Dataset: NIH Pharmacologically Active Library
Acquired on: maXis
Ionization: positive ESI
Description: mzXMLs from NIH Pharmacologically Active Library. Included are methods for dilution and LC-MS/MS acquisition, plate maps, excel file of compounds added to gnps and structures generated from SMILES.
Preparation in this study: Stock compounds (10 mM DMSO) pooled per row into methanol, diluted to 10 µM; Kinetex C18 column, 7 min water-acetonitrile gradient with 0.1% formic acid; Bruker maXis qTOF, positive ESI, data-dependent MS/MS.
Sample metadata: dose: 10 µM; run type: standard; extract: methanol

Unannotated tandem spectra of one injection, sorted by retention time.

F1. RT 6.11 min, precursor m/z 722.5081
111.0411 = 0.73
121.0673 = 0.91
133.0858 = 0.93
135.1049 = 0.89
192.0792 = 0.73
204.1212 = 0.77
301.1125 = 0.88
336.2726 = 0.79
371.1539 = 1.00
388.0726 = 0.84
399.1568 = 0.80
484.7732 = 0.77
536.0007 = 0.77
547.0427 = 0.98

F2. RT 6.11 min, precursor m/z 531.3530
83.9157 = 0.55
133.0835 = 1.00
134.9453 = 0.50
214.1109 = 0.41
216.9922 = 0.45
228.0993 = 0.47
244.8389 = 0.43
250.1833 = 0.60
287.2768 = 0.41
323.7874 = 0.48
344.0623 = 0.54
375.1757 = 0.44
391.2630 = 0.43
531.3453 = 0.74

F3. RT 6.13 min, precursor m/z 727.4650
102.1388 = 0.12
121.0999 = 0.12
173.0685 = 0.10
214.1075 = 0.10
287.1393 = 0.11
288.1539 = 0.12
294.2437 = 0.10
307.0573 = 0.10
337.1045 = 0.10
339.9059 = 0.10
487.0843 = 0.11
527.8605 = 0.10
649.9009 = 0.12
727.4546 = 1.00

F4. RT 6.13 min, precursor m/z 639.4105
287.1446 = 0.07
297.0844 = 0.05
301.1383 = 0.12
303.1357 = 0.08
305.1266 = 0.08
347.1688 = 0.08
358.3168 = 0.05
361.1891 = 0.13
362.1951 = 0.05
391.1776 = 0.06
419.2334 = 0.05
541.7565 = 0.06
553.2947 = 0.19
639.4073 = 1.00

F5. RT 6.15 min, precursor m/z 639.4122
155.0630 = 0.05
199.0944 = 0.04
215.0916 = 0.05
243.1146 = 0.03
287.1424 = 0.06
301.1344 = 0.06
302.1489 = 0.03
361.1894 = 0.04
375.2007 = 0.03
391.1859 = 0.03
513.2666 = 0.08
553.3008 = 0.11
636.4137 = 0.03
639.4047 = 1.00

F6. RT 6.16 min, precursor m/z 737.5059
115.9666 = 0.13
128.9529 = 0.10
135.0005 = 0.12
189.8345 = 0.15
237.0591 = 0.09
304.2665 = 0.10
348.1830 = 0.11
491.7696 = 0.10
493.8418 = 0.10
562.6771 = 0.11
569.3017 = 0.13
703.1836 = 0.12
735.4297 = 0.12
737.4964 = 1.00

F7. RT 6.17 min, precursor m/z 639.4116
61.0842 = 0.05
127.0412 = 0.05
142.0535 = 0.05
156.0715 = 0.05
175.1408 = 0.05
199.0906 = 0.09
215.1021 = 0.05
227.1309 = 0.05
246.1047 = 0.05
301.1320 = 0.12
347.1590 = 0.05
359.2295 = 0.06
624.4651 = 0.05
639.4050 = 1.00

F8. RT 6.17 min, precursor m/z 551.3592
141.9921 = 0.07
171.0616 = 0.07
184.1031 = 0.07
215.0787 = 0.10
223.1155 = 0.07
287.1454 = 0.10
303.1393 = 0.08
326.0402 = 0.07
326.8997 = 0.07
330.7906 = 0.07
357.7899 = 0.07
465.2401 = 0.20
466.2312 = 0.09
551.3552 = 1.00

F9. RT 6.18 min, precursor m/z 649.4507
107.9668 = 0.04
241.9198 = 0.04
243.1194 = 0.03
244.9912 = 0.03
253.3102 = 0.03
262.9578 = 0.03
375.3141 = 0.04
385.1761 = 0.03
547.7778 = 0.03
555.9369 = 0.04
570.9561 = 0.03
618.7632 = 0.03
647.5088 = 0.03
649.4481 = 1.00

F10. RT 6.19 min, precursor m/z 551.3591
111.0419 = 0.04
127.0407 = 0.04
156.0758 = 0.05
188.0627 = 0.04
199.0896 = 0.08
215.0865 = 0.03
218.0695 = 0.03
271.1544 = 0.03
287.1500 = 0.04
287.7829 = 0.03
331.1705 = 0.03
465.2403 = 0.11
466.2437 = 0.06
551.3533 = 1.00

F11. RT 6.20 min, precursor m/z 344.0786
139.8891 = 0.17
164.0050 = 0.19
179.1596 = 0.17
180.0852 = 0.17
201.1235 = 0.18
202.0788 = 0.39
203.0848 = 0.25
213.0549 = 0.19
234.0460 = 1.00
235.0529 = 0.79
236.0472 = 0.21
249.1335 = 0.18
266.0480 = 0.19
291.9544 = 0.17

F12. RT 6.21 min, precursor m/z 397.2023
91.0575 = 0.29
92.0574 = 0.25
105.0759 = 0.36
106.8530 = 0.26
107.0851 = 0.51
119.0844 = 1.00
135.0803 = 0.47
141.0710 = 0.26
147.1227 = 0.32
159.0797 = 0.31
182.8846 = 0.37
198.9222 = 0.44
207.0978 = 0.27
270.0314 = 0.38

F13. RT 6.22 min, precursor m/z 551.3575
111.0432 = 0.12
132.0819 = 0.08
155.0581 = 0.10
186.0848 = 0.09
200.1087 = 0.16
230.9549 = 0.10
271.1512 = 0.07
301.1642 = 0.07
413.7990 = 0.09
416.9510 = 0.08
426.2730 = 0.07
465.2473 = 0.16
501.2702 = 0.08
551.3538 = 1.00

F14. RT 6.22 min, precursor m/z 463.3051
103.8641 = 0.11
119.0456 = 0.09
132.0522 = 0.09
133.0662 = 0.10
156.0791 = 0.09
159.1124 = 0.09
232.9191 = 0.09
242.1058 = 0.09
326.9323 = 0.10
359.2486 = 0.10
365.1394 = 0.10
404.1428 = 0.09
459.1637 = 0.11
463.3018 = 1.00

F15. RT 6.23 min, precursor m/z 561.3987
209.0099 = 0.04
280.2259 = 0.04
324.3247 = 0.04
353.1407 = 0.04
365.8885 = 0.04
367.9206 = 0.04
368.8642 = 0.04
383.9702 = 0.04
387.2612 = 0.04
393.1984 = 0.06
393.2417 = 0.08
405.0196 = 0.04
489.1388 = 0.04
561.3969 = 1.00

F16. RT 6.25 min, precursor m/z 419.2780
169.9149 = 0.14
170.9881 = 0.11
172.1117 = 0.11
237.1238 = 0.13
293.1391 = 0.10
294.8728 = 0.11
310.0856 = 0.10
333.1662 = 0.11
334.1696 = 0.14
339.2243 = 0.12
341.2472 = 0.10
365.3329 = 0.09
381.8203 = 0.14
419.2746 = 1.00

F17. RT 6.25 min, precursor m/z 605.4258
109.1011 = 0.30
218.0665 = 0.31
248.8854 = 0.33
309.9174 = 0.26
315.2021 = 0.64
327.1698 = 0.24
337.6863 = 0.23
359.2448 = 0.25
373.8889 = 0.30
399.7453 = 0.28
423.4955 = 0.23
464.9352 = 0.38
531.3563 = 0.22
605.4227 = 1.00

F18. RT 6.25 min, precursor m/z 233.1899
67.0816 = 0.27
121.0716 = 0.26
141.0639 = 0.27
142.0728 = 0.28
147.1227 = 0.30
159.1117 = 0.24
166.9263 = 0.24
177.1247 = 0.34
201.1320 = 0.27
203.1440 = 0.56
204.1580 = 0.26
217.0742 = 0.28
217.1571 = 1.00
233.1902 = 0.46

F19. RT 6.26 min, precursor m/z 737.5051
149.1358 = 0.21
285.9725 = 0.21
378.8314 = 0.24
427.8443 = 0.26
435.8560 = 0.21
477.2515 = 0.26
514.2045 = 0.21
528.9045 = 0.20
535.3047 = 0.26
563.2068 = 0.23
599.4101 = 0.24
641.6827 = 0.25
648.9484 = 0.23
737.5054 = 1.00

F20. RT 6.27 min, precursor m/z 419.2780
142.0444 = 0.14
154.9621 = 0.16
155.0680 = 0.14
167.0370 = 0.17
199.0879 = 0.12
249.9291 = 0.13
273.9475 = 0.14
274.0925 = 0.10
276.0071 = 0.11
284.8629 = 0.12
293.1414 = 0.35
300.7913 = 0.11
391.9167 = 0.18
419.2749 = 1.00

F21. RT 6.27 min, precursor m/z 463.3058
127.0413 = 0.14
163.1472 = 0.15
179.0904 = 0.14
188.9665 = 0.14
199.0851 = 0.15
242.1616 = 0.16
256.3161 = 0.14
258.9902 = 0.20
260.1093 = 0.14
269.1589 = 0.19
319.1801 = 0.14
383.1634 = 0.17
401.1646 = 0.14
463.2996 = 1.00

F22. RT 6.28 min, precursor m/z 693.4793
199.0964 = 0.14
238.9664 = 0.13
301.1433 = 0.12
331.2580 = 0.13
357.1655 = 0.13
371.1692 = 0.19
394.7905 = 0.12
398.0361 = 0.16
406.1621 = 0.13
478.8444 = 0.13
479.1842 = 0.12
522.3564 = 0.12
586.6579 = 0.14
693.4728 = 1.00

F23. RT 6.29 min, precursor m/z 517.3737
126.0674 = 0.17
139.0126 = 0.15
171.7961 = 0.15
189.9529 = 0.12
204.0587 = 0.14
263.1261 = 0.15
330.9070 = 0.18
332.2190 = 0.18
347.1818 = 0.14
349.1748 = 0.14
349.2097 = 0.16
353.8146 = 0.21
359.0944 = 0.15
517.3687 = 1.00

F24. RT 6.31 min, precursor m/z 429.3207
118.9720 = 0.08
153.0727 = 0.09
197.0266 = 0.08
207.1412 = 0.09
215.0092 = 0.08
224.8497 = 0.08
249.8005 = 0.09
261.1319 = 0.08
269.0581 = 0.08
276.2126 = 0.08
282.1823 = 0.08
299.3609 = 0.08
311.2896 = 0.08
429.3164 = 1.00

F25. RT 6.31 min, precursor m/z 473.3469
120.0490 = 0.13
126.9675 = 0.17
165.1544 = 0.12
221.9314 = 0.11
244.0488 = 0.18
252.9341 = 0.14
259.9942 = 0.12
296.9723 = 0.15
308.0358 = 0.15
315.1609 = 0.14
316.8239 = 0.15
405.1445 = 0.14
433.7900 = 0.18
473.3419 = 1.00

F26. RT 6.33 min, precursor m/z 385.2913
148.8567 = 0.16
150.8669 = 0.19
152.0034 = 0.20
158.9094 = 0.19
162.8629 = 0.15
193.1485 = 0.18
198.9198 = 0.19
236.0313 = 0.18
252.1749 = 0.27
271.1681 = 0.16
324.3648 = 0.26
360.1666 = 0.17
371.2158 = 0.17
385.2876 = 1.00

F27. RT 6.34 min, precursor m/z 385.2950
98.9755 = 0.84
102.0867 = 0.94
105.9516 = 0.96
217.1034 = 0.90
231.8964 = 0.78
235.0227 = 0.78
241.9941 = 0.78
245.9174 = 0.88
274.8507 = 1.00
287.0775 = 0.88
290.9179 = 0.94
296.8412 = 0.86
313.2021 = 0.82
326.8242 = 0.98

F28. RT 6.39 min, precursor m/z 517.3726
159.0372 = 0.15
159.9572 = 0.12
170.0500 = 0.16
172.8281 = 0.11
204.8470 = 0.12
206.8288 = 0.12
241.1654 = 0.12
304.8160 = 0.11
314.0697 = 0.13
331.8055 = 0.12
336.9738 = 0.14
389.2578 = 0.19
510.2813 = 0.14
517.3692 = 1.00

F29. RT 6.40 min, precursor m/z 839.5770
191.9165 = 0.27
220.9419 = 0.24
304.0416 = 0.20
313.0969 = 0.26
313.1744 = 0.36
340.9240 = 0.27
439.1662 = 0.27
538.3931 = 0.20
558.6865 = 0.20
678.5505 = 0.36
723.7650 = 0.21
826.0340 = 0.33
837.5178 = 0.23
839.5703 = 1.00

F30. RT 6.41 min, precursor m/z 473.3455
114.9658 = 0.13
126.0594 = 0.11
129.0526 = 0.13
130.9976 = 0.13
167.0395 = 0.13
183.0380 = 0.11
198.8492 = 0.12
200.8611 = 0.10
212.0161 = 0.10
245.9943 = 0.13
256.1631 = 0.11
344.8858 = 0.11
369.7477 = 0.11
473.3424 = 1.00

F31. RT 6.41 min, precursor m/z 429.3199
113.0700 = 0.10
120.9774 = 0.08
121.1001 = 0.07
149.1333 = 0.09
158.0972 = 0.07
176.9207 = 0.09
184.8791 = 0.09
214.1516 = 0.08
218.9197 = 0.08
273.8848 = 0.10
287.1484 = 0.07
321.1138 = 0.07
339.7964 = 0.09
429.3174 = 1.00

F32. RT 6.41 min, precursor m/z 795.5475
133.0811 = 0.14
220.9357 = 0.12
226.1614 = 0.13
288.9388 = 0.20
365.1502 = 0.13
411.2037 = 0.12
422.8771 = 0.12
444.7477 = 0.16
469.4050 = 0.14
539.3602 = 0.12
539.4001 = 0.12
572.5126 = 0.15
606.1047 = 0.13
795.5406 = 1.00

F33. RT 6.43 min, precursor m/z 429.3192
111.0494 = 0.11
114.0924 = 0.12
145.0657 = 0.13
155.0511 = 0.12
158.0921 = 0.14
159.0947 = 0.11
203.0701 = 0.12
203.9020 = 0.12
206.8772 = 0.11
238.0410 = 0.13
275.8349 = 0.13
359.1541 = 0.17
382.2908 = 0.13
429.3176 = 1.00

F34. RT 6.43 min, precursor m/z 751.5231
170.1068 = 0.07
183.1025 = 0.06
186.9715 = 0.06
259.0540 = 0.06
341.2580 = 0.05
473.2549 = 0.06
477.8732 = 0.05
579.5440 = 0.05
709.3927 = 0.10
710.3668 = 0.08
710.4202 = 0.06
711.3528 = 0.07
748.2675 = 0.05
751.5169 = 1.00

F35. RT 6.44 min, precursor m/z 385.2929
95.0819 = 0.11
103.0522 = 0.13
109.0636 = 0.13
122.0569 = 0.11
144.0080 = 0.12
177.0583 = 0.13
181.0480 = 0.13
196.0746 = 0.12
198.8070 = 0.11
224.9596 = 0.12
225.7932 = 0.10
298.0735 = 0.10
325.2571 = 0.13
385.2890 = 1.00

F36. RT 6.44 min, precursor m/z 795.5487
158.9566 = 0.24
339.8145 = 0.23
368.8219 = 0.26
373.1578 = 0.25
436.8203 = 0.22
456.8674 = 0.19
490.1866 = 0.24
541.7663 = 0.27
544.2245 = 0.19
683.3383 = 0.20
691.9554 = 0.23
727.9949 = 0.33
782.1265 = 0.19
795.5491 = 1.00

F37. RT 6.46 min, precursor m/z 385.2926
96.0801 = 0.08
109.0615 = 0.13
109.9822 = 0.08
112.0331 = 0.11
163.0300 = 0.12
181.0398 = 0.14
203.0870 = 0.12
203.1097 = 0.08
241.1092 = 0.08
260.8381 = 0.10
260.8799 = 0.10
309.2058 = 0.15
341.3496 = 0.09
385.2893 = 1.00

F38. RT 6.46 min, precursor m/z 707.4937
117.0924 = 0.02
301.1291 = 0.03
361.8104 = 0.03
364.1425 = 0.03
379.1447 = 0.03
408.7930 = 0.03
428.9312 = 0.02
525.3082 = 0.04
585.5726 = 0.03
653.7173 = 0.03
688.4984 = 0.03
702.9830 = 0.02
705.3810 = 0.03
707.4879 = 1.00

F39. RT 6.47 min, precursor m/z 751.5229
123.0814 = 0.14
126.0649 = 0.15
213.0081 = 0.10
221.0804 = 0.11
318.1669 = 0.13
355.1628 = 0.16
371.1554 = 0.11
408.8615 = 0.11
467.3969 = 0.11
520.8735 = 0.11
626.1070 = 0.12
693.3227 = 0.13
709.3851 = 0.19
751.5168 = 1.00

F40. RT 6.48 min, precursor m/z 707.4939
103.0784 = 0.07
132.9914 = 0.05
227.0959 = 0.06
287.8669 = 0.07
374.8434 = 0.06
384.8828 = 0.06
411.2112 = 0.06
420.1873 = 0.07
455.7488 = 0.07
460.2683 = 0.06
619.4561 = 0.05
662.2927 = 0.05
671.5676 = 0.05
707.4868 = 1.00

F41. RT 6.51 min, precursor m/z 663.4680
229.0440 = 0.03
321.8667 = 0.03
332.1314 = 0.03
377.1707 = 0.05
378.7499 = 0.03
407.0688 = 0.03
439.1971 = 0.04
442.7978 = 0.03
470.8376 = 0.03
481.2442 = 0.03
536.2397 = 0.03
544.6379 = 0.03
588.0225 = 0.03
663.4640 = 1.00

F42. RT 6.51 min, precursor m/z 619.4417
133.0581 = 0.04
265.9648 = 0.03
275.9605 = 0.03
286.0666 = 0.03
310.2011 = 0.04
321.2421 = 0.04
371.2067 = 0.03
410.8080 = 0.03
441.7848 = 0.03
505.8077 = 0.03
507.4474 = 0.03
521.1829 = 0.03
545.9811 = 0.04
619.4368 = 1.00

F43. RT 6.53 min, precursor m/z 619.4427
149.0750 = 0.02
163.1115 = 0.01
178.0981 = 0.02
266.1271 = 0.02
278.1637 = 0.02
297.2289 = 0.01
305.1563 = 0.01
307.8743 = 0.02
317.1031 = 0.02
352.8824 = 0.02
437.2348 = 0.04
460.7514 = 0.02
570.3285 = 0.01
619.4372 = 1.00

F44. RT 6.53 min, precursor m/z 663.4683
139.1438 = 0.23
153.1093 = 0.21
158.9617 = 0.24
202.8830 = 0.17
253.0569 = 0.17
291.2337 = 0.22
375.2717 = 0.21
377.3297 = 0.20
424.7988 = 0.16
448.2383 = 0.20
482.7676 = 0.19
509.1258 = 0.17
520.7060 = 0.17
663.4592 = 1.00

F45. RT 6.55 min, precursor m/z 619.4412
187.1107 = 0.16
203.0308 = 0.14
209.0964 = 0.13
278.9016 = 0.14
306.9884 = 0.13
321.8136 = 0.14
354.8712 = 0.13
358.3027 = 0.13
410.9257 = 0.14
425.9818 = 0.14
426.9189 = 0.13
544.3926 = 0.13
597.4388 = 0.19
619.4365 = 1.00

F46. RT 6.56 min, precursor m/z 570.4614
128.9532 = 0.58
133.0894 = 0.48
141.0617 = 0.51
152.9938 = 0.59
177.1116 = 0.51
221.1580 = 0.59
251.1327 = 0.55
305.0073 = 0.54
309.1929 = 1.00
372.1479 = 0.58
373.2507 = 0.56
398.0880 = 0.52
414.1923 = 0.70
443.8755 = 0.56

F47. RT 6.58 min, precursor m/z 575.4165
70.9220 = 0.06
221.1165 = 0.07
227.0965 = 0.07
258.9423 = 0.06
306.8558 = 0.06
311.2541 = 0.07
316.2357 = 0.07
319.1696 = 0.06
341.0857 = 0.06
487.0064 = 0.06
558.0468 = 0.06
573.4088 = 0.06
573.9094 = 0.07
575.4109 = 1.00

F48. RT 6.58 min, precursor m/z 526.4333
133.0818 = 1.00
138.0895 = 0.41
146.0240 = 0.46
162.1244 = 0.43
177.1068 = 0.58
178.1169 = 0.42
195.1201 = 0.59
201.0052 = 0.42
298.1805 = 0.51
310.2016 = 0.43
375.2490 = 0.44
387.8492 = 0.54
465.0729 = 0.42
469.7807 = 0.62

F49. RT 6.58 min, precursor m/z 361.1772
98.9836 = 0.30
123.0773 = 0.21
133.0623 = 1.00
134.0681 = 0.38
134.9453 = 0.27
158.9217 = 0.36
181.9438 = 0.20
189.1292 = 0.21
206.9290 = 0.25
214.1751 = 0.17
231.1184 = 0.28
240.8440 = 0.33
265.1575 = 0.24
341.2328 = 0.23

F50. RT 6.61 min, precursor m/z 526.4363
133.0833 = 0.71
147.1177 = 1.00
196.1246 = 0.60
200.9850 = 0.74
219.0549 = 0.67
224.1183 = 0.59
271.1344 = 0.53
280.2321 = 0.74
283.1819 = 0.62
285.1783 = 0.76
323.1353 = 0.71
338.8463 = 0.62
403.8142 = 0.60
495.2538 = 0.76

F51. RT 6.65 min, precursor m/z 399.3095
115.9561 = 0.08
119.0804 = 0.08
140.0918 = 0.07
149.0193 = 0.07
172.9092 = 0.07
216.1019 = 0.07
241.9573 = 0.09
262.8291 = 0.07
281.1865 = 0.09
293.1155 = 0.09
294.0568 = 0.08
315.8960 = 0.07
337.2186 = 0.08
399.3064 = 1.00

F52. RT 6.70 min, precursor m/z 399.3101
46.9293 = 0.22
109.0970 = 0.21
132.1117 = 0.24
156.9854 = 0.25
195.0004 = 0.22
233.0862 = 0.16
243.9457 = 0.12
275.9144 = 0.12
296.1593 = 0.15
347.1072 = 0.27
347.2296 = 0.14
357.2481 = 0.18
397.2422 = 0.18
399.3089 = 1.00

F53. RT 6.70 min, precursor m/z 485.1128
120.9949 = 1.00
175.1461 = 0.62
226.0596 = 0.54
236.8694 = 0.56
258.8460 = 0.68
271.2166 = 0.89
325.1748 = 0.57
327.8290 = 0.57
328.0993 = 0.59
345.1853 = 0.54
350.8888 = 0.56
374.9519 = 0.59
419.1852 = 0.54
467.1782 = 0.75

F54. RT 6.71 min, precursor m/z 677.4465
206.9374 = 0.22
335.1527 = 0.23
397.1350 = 0.21
406.2582 = 0.22
425.3037 = 0.27
431.6857 = 0.21
503.0051 = 0.29
504.7476 = 0.21
528.8450 = 0.26
533.3171 = 0.27
644.3576 = 0.26
661.6094 = 0.25
671.0992 = 0.21
677.4523 = 1.00

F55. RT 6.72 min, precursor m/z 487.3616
124.0243 = 0.09
184.8958 = 0.08
198.0141 = 0.09
211.9991 = 0.10
256.8171 = 0.09
288.9901 = 0.08
311.7744 = 0.08
315.8256 = 0.08
344.1772 = 0.08
375.9438 = 0.08
386.3812 = 0.08
395.2343 = 0.10
485.0894 = 0.14
487.3579 = 1.00

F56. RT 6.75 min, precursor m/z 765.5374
167.0141 = 0.06
180.9173 = 0.07
220.9274 = 0.07
278.8986 = 0.08
279.7968 = 0.06
291.1462 = 0.07
357.8587 = 0.09
392.2761 = 0.06
454.0482 = 0.06
469.1129 = 0.06
537.3932 = 0.07
552.3074 = 0.06
686.4552 = 0.08
765.5333 = 1.00

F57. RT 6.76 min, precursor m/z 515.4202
88.9993 = 0.30
125.0773 = 0.43
132.9850 = 0.42
133.0952 = 0.28
143.0118 = 1.00
161.0316 = 0.34
179.2106 = 0.36
220.0289 = 0.33
308.0809 = 0.42
312.9283 = 0.37
338.7853 = 0.40
361.8117 = 0.31
448.7327 = 0.31
512.3298 = 0.33

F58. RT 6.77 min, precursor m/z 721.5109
129.8384 = 0.06
144.0464 = 0.08
155.0513 = 0.07
157.1277 = 0.06
161.0869 = 0.06
184.8765 = 0.05
207.0320 = 0.06
220.9210 = 0.07
271.8563 = 0.08
511.7613 = 0.06
581.1844 = 0.06
641.5820 = 0.06
719.9142 = 0.06
721.5062 = 1.00

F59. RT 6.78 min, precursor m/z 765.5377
152.1283 = 1.00
198.9953 = 0.80
266.0007 = 0.82
288.9084 = 0.94
338.9568 = 0.92
389.8192 = 0.82
413.8396 = 0.82
437.1869 = 0.92
489.5923 = 0.82
498.3646 = 0.80
538.4686 = 0.92
551.4085 = 0.92
559.2462 = 0.76
738.9436 = 0.76

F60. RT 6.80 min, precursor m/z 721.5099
96.9190 = 0.10
135.0815 = 0.08
262.1804 = 0.08
371.8017 = 0.09
374.3067 = 0.09
415.1723 = 0.09
451.8017 = 0.09
497.0630 = 0.09
537.3878 = 0.08
553.0262 = 0.08
674.9094 = 0.09
701.8915 = 0.09
710.1205 = 0.08
721.5001 = 1.00

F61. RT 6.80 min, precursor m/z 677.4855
184.8898 = 0.06
263.9172 = 0.05
330.1573 = 0.05
397.2299 = 0.05
409.1837 = 0.05
440.2047 = 0.05
481.2617 = 0.05
483.3886 = 0.06
511.2475 = 0.05
562.6869 = 0.05
583.1240 = 0.05
619.0354 = 0.05
673.4468 = 0.06
677.4804 = 1.00

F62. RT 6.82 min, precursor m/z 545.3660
201.0075 = 0.13
213.1534 = 0.15
247.1297 = 0.17
254.9028 = 0.23
272.7920 = 0.15
302.9383 = 0.15
303.3368 = 0.14
334.7989 = 0.14
374.3042 = 0.16
376.1934 = 0.20
404.4464 = 0.20
406.3660 = 0.18
511.3193 = 0.15
545.3597 = 1.00

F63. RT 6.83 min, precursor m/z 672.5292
115.0831 = 0.80
133.0810 = 0.83
177.1138 = 0.80
189.9469 = 0.80
198.9388 = 1.00
226.1791 = 0.87
247.9408 = 0.93
252.8703 = 0.81
434.7134 = 0.74
459.2185 = 0.85
537.4106 = 0.81
554.3279 = 0.83
638.8211 = 0.91
666.4658 = 0.80

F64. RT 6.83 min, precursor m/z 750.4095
120.9838 = 0.16
162.1519 = 0.14
465.1020 = 0.14
482.3518 = 0.13
519.7385 = 0.15
537.2491 = 0.15
590.6602 = 0.14
632.4231 = 0.19
694.3619 = 0.18
709.3791 = 1.00
710.3868 = 0.46
711.3710 = 0.30
711.3885 = 0.24
712.3781 = 0.28

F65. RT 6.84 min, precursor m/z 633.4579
116.0740 = 0.03
129.9949 = 0.03
138.0567 = 0.04
327.9337 = 0.03
366.9097 = 0.03
395.8947 = 0.04
437.2294 = 0.04
525.0757 = 0.03
529.2480 = 0.03
553.8135 = 0.04
597.8617 = 0.03
603.0804 = 0.03
621.2468 = 0.03
633.4552 = 1.00

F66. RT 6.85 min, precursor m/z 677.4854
131.0842 = 0.78
140.9009 = 0.84
197.9886 = 0.82
206.0966 = 1.00
221.9340 = 0.86
302.2394 = 0.71
331.1277 = 0.71
337.1088 = 0.69
347.1222 = 0.69
358.8263 = 0.69
424.7499 = 0.88
538.3856 = 0.88
539.4021 = 0.71
631.4235 = 0.69

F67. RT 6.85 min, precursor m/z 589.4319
184.8954 = 0.05
200.1031 = 0.05
201.0813 = 0.05
234.8978 = 0.04
252.8830 = 0.05
269.0544 = 0.05
366.1590 = 0.05
395.4077 = 0.05
409.1641 = 0.06
464.7165 = 0.05
537.1209 = 0.04
557.3932 = 0.06
578.9698 = 0.06
589.4261 = 1.00

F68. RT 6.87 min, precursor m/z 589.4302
135.0933 = 0.03
225.0852 = 0.03
288.9186 = 0.03
294.2239 = 0.04
297.8231 = 0.03
301.1263 = 0.03
367.1347 = 0.03
393.3484 = 0.04
419.1976 = 0.03
470.3069 = 0.03
549.4006 = 0.03
586.7158 = 0.04
587.2269 = 0.04
589.4269 = 1.00

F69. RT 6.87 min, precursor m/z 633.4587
122.0966 = 0.10
135.1164 = 0.08
175.0698 = 0.10
181.0348 = 0.09
184.8900 = 0.08
255.1575 = 0.08
294.2137 = 0.14
332.9120 = 0.09
358.0840 = 0.08
401.1874 = 0.10
457.2636 = 0.08
481.2997 = 0.09
629.8541 = 0.08
633.4508 = 1.00

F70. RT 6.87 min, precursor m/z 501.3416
121.1001 = 0.12
128.9577 = 0.13
133.1019 = 0.13
158.9568 = 0.10
181.1580 = 0.17
184.8923 = 0.13
258.8557 = 0.13
331.2074 = 0.11
377.2565 = 0.11
385.2429 = 0.14
386.7679 = 0.14
481.4438 = 0.11
493.2944 = 0.11
501.3372 = 1.00

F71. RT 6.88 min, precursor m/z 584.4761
169.0262 = 0.66
169.1039 = 0.66
243.9396 = 0.66
260.1607 = 0.67
268.8488 = 0.79
269.8516 = 0.57
301.1504 = 0.69
353.1856 = 0.72
369.6982 = 0.66
402.0210 = 1.00
473.2987 = 0.63
514.2995 = 0.57
582.3983 = 0.66
582.9133 = 0.61

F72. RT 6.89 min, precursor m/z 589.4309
142.1248 = 0.04
197.9798 = 0.04
269.7758 = 0.04
306.1546 = 0.04
329.1127 = 0.04
393.2252 = 0.05
401.0670 = 0.04
407.0081 = 0.07
412.8069 = 0.04
426.2148 = 0.05
481.3598 = 0.04
580.7515 = 0.05
582.2682 = 0.05
589.4257 = 1.00

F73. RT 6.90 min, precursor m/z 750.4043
180.9567 = 0.32
219.1758 = 0.24
251.1762 = 0.24
313.1912 = 0.28
485.9034 = 0.27
653.2877 = 0.25
693.3265 = 0.37
695.3244 = 0.30
708.7416 = 0.25
709.3772 = 1.00
710.3547 = 0.56
710.3972 = 0.49
711.3793 = 0.79
712.3818 = 0.33

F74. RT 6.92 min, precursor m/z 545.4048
245.2562 = 0.05
284.2719 = 0.05
313.1599 = 0.05
329.6622 = 0.04
344.2060 = 0.05
346.8477 = 0.04
350.1956 = 0.04
350.2961 = 0.04
434.7306 = 0.04
499.3483 = 0.04
520.8105 = 0.04
529.4493 = 0.04
534.2000 = 0.04
545.3986 = 1.00

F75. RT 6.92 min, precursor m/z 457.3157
153.1290 = 0.60
184.8845 = 0.68
227.0363 = 0.48
261.1310 = 0.60
265.1443 = 0.66
265.9616 = 0.49
266.1532 = 0.37
285.7907 = 0.52
322.2025 = 1.00
355.1932 = 0.75
370.1726 = 0.47
374.2700 = 0.58
386.7599 = 0.64
443.2043 = 0.53

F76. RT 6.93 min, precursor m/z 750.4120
235.1327 = 0.17
279.0907 = 0.21
291.2066 = 0.17
294.7634 = 0.17
383.1710 = 0.17
388.7627 = 0.16
575.7317 = 0.18
631.4305 = 0.24
668.0450 = 0.17
693.3430 = 0.29
695.3527 = 0.17
709.3768 = 1.00
710.3771 = 0.88
711.3867 = 0.54

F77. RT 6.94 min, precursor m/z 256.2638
100.1134 = 0.56
102.0988 = 0.60
116.1022 = 0.53
145.0993 = 0.54
148.0658 = 0.45
148.9317 = 0.47
151.9451 = 0.52
156.1710 = 0.60
171.1074 = 1.00
184.1086 = 0.45
200.1030 = 0.52
222.1326 = 0.45
225.1538 = 0.53
256.2638 = 0.96

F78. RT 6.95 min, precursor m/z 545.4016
108.0827 = 0.31
134.0934 = 0.29
222.1207 = 0.37
267.1217 = 0.29
293.1732 = 0.27
310.1452 = 0.27
352.2696 = 0.31
373.2157 = 0.32
418.2118 = 0.27
456.7230 = 0.33
463.2115 = 0.25
542.4340 = 0.27
543.3290 = 0.32
545.4085 = 1.00

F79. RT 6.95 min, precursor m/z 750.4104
213.0404 = 0.14
330.8487 = 0.13
499.1378 = 0.13
505.2083 = 0.19
602.4303 = 0.15
618.6943 = 0.15
654.3156 = 0.17
656.3264 = 0.14
694.3477 = 0.21
709.3779 = 1.00
710.3870 = 0.18
711.3786 = 0.32
712.3803 = 0.50
713.3496 = 0.14

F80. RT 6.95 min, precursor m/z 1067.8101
55.9320 = 0.14
188.1082 = 0.14
224.8642 = 0.13
313.1773 = 0.60
314.1775 = 0.15
365.2187 = 0.13
421.1966 = 0.13
518.4966 = 0.13
537.3814 = 0.29
539.3695 = 0.13
553.3895 = 1.00
554.3885 = 0.42
555.2721 = 0.16
555.4053 = 0.20

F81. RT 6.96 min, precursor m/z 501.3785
171.0948 = 0.18
203.8140 = 0.18
209.8624 = 0.17
214.1078 = 0.17
266.2603 = 0.15
293.0981 = 0.15
293.1697 = 0.18
297.1912 = 0.15
343.1507 = 0.15
351.8251 = 0.17
379.1607 = 0.16
385.7272 = 0.15
499.7694 = 0.15
501.3767 = 1.00

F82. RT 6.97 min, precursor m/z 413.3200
161.1297 = 0.07
163.1487 = 0.06
164.0713 = 0.09
215.1109 = 0.09
235.0808 = 0.07
241.1837 = 0.11
275.1016 = 0.07
287.0674 = 0.07
315.1072 = 0.08
325.7169 = 0.07
336.2540 = 0.06
354.1174 = 0.06
381.1748 = 0.06
413.3231 = 1.00

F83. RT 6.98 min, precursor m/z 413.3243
97.1033 = 0.09
107.0856 = 0.11
182.1532 = 0.10
189.0239 = 0.10
257.0654 = 0.08
271.7053 = 0.09
286.8416 = 0.07
304.2635 = 0.08
338.1840 = 0.07
341.2398 = 0.07
351.9858 = 0.07
374.0544 = 0.08
411.2602 = 0.07
413.3216 = 1.00

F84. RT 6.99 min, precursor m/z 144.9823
105.9578 = 0.15
121.9653 = 1.00
131.9653 = 0.11
132.0636 = 0.23
133.9589 = 0.19

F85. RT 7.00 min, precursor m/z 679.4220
137.0878 = 0.38
189.0923 = 0.41
265.9593 = 0.41
344.8822 = 0.44
369.7975 = 0.47
383.1555 = 0.40
430.7393 = 0.41
506.3409 = 0.43
539.4758 = 0.40
543.4775 = 0.39
670.0375 = 0.45
677.4156 = 1.00
677.4957 = 0.44
679.4293 = 0.97

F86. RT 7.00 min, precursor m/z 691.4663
174.0967 = 0.14
182.9007 = 0.13
207.1780 = 0.14
281.0494 = 0.15
313.1776 = 0.16
325.9613 = 0.13
347.1258 = 0.14
363.2283 = 0.16
374.1083 = 0.18
454.8576 = 0.14
651.3032 = 0.15
689.4764 = 0.15
689.9417 = 0.16
691.4568 = 1.00

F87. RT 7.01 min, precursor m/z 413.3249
90.9815 = 0.10
107.0505 = 0.08
127.0031 = 0.14
158.0895 = 0.10
161.9163 = 0.08
166.0068 = 0.09
217.0975 = 0.10
241.9321 = 0.10
245.2903 = 0.12
341.1991 = 0.09
395.3004 = 0.10
411.2720 = 0.08
411.3810 = 0.10
413.3193 = 1.00

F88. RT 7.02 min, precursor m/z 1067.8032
313.1793 = 0.38
314.1857 = 0.11
394.8454 = 0.09
412.9569 = 0.09
537.3911 = 0.13
538.3917 = 0.10
553.2531 = 1.00
553.3918 = 0.37
554.2580 = 0.32
554.3849 = 0.30
555.2482 = 0.11
555.7772 = 0.09
556.2880 = 0.11
829.7781 = 0.09

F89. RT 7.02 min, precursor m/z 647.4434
155.9645 = 0.63
164.9264 = 0.54
170.1120 = 0.63
184.8952 = 0.68
230.1085 = 0.63
235.0524 = 1.00
301.9519 = 0.56
334.1512 = 0.52
339.2093 = 0.52
340.3503 = 0.65
347.1848 = 0.63
393.0400 = 0.52
601.4249 = 0.54
621.3850 = 0.62

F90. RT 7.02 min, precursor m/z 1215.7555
313.1840 = 0.82
314.1926 = 0.68
316.1891 = 0.88
330.8991 = 0.71
439.2530 = 0.68
524.0950 = 0.70
542.7302 = 0.70
548.6724 = 0.79
553.2451 = 1.00
553.3944 = 0.86
554.4720 = 0.73
555.2659 = 1.00
627.7520 = 0.91
818.6525 = 0.75

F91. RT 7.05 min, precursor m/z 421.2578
121.0606 = 0.39
146.9779 = 0.45
153.0578 = 1.00
156.0541 = 0.45
158.0922 = 0.41
159.1149 = 0.50
184.8846 = 0.45
200.1340 = 0.38
236.0370 = 0.41
257.0782 = 0.39
334.2497 = 0.40
381.2099 = 0.45
419.2741 = 0.37
421.2560 = 0.38
